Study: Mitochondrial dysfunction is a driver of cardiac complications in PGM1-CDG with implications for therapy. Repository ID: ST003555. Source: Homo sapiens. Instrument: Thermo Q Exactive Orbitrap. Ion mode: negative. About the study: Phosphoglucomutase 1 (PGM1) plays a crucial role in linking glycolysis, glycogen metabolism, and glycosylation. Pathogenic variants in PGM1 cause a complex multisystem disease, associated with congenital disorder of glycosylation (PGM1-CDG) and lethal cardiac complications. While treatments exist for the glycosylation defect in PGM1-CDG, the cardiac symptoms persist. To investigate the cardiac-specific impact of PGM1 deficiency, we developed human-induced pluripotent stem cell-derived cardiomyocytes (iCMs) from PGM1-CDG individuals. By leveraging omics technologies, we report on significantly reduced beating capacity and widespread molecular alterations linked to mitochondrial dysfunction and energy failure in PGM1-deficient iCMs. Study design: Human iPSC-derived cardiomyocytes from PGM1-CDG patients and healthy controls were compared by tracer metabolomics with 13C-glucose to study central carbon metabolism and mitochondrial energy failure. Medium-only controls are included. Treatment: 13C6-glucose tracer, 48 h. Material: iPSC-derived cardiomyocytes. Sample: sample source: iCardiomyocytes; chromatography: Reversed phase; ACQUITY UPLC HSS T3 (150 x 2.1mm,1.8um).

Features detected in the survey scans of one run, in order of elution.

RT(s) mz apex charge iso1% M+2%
1891 518.370 4.9e5 - - -
1891 386.290 1.2e6 - - -
1892 303.232 2.6e6 1 21 6
1892 458.368 7.1e5 1 15 -
1893 337.285 2.7e6 1 21 -
1893 335.270 1.8e6 1 21 -
1894 409.343 6.3e5 1 27 -
1895 457.364 2.5e6 - - -
1895 469.365 2.3e6 1 26 -
1895 481.401 1.5e6 1 30 -
1895 283.239 1.2e6 1 17 -
1895 414.333 1.2e6 1 24 -
1895 354.312 5.4e5 1 27 -
1897 484.376 6.1e5 1 31 -
1897 346.286 8.5e5 - - -
1897 611.508 4.9e5 1 42 -
1898 279.232 1.4e7 1 19 2
1898 87.045 1.7e7 - - -
1901 87.045 1.7e7 - - -
1901 471.380 5.3e5 1 31 -
1902 459.380 9.5e5 1 27 -
1903 681.296 6.6e5 1 28 -
1904 254.371 5.9e6 - - -
1904 413.290 1.5e6 1 27 -
1904 711.306 1.3e6 1 43 10
1904 77.260 8.9e5 - - -
1904 77.259 5.8e5 - - -
1904 671.267 5.6e5 1 39 34
1904 393.292 5.3e5 - - -
1904 447.134 5.1e5 - - -
1904 114.092 1.6e6 - - -
1905 87.045 1.7e7 - - -
1907 87.045 1.7e7 - - -
1907 156.013 2.9e6 - - -
1907 279.244 1.3e6 - - -
1907 346.286 1.1e6 - - -
1907 447.344 5.9e5 1 26 -
1908 267.233 6.8e5 - - -
1909 354.264 5.9e5 1 21 -
1910 115.921 1.7e7 - - -
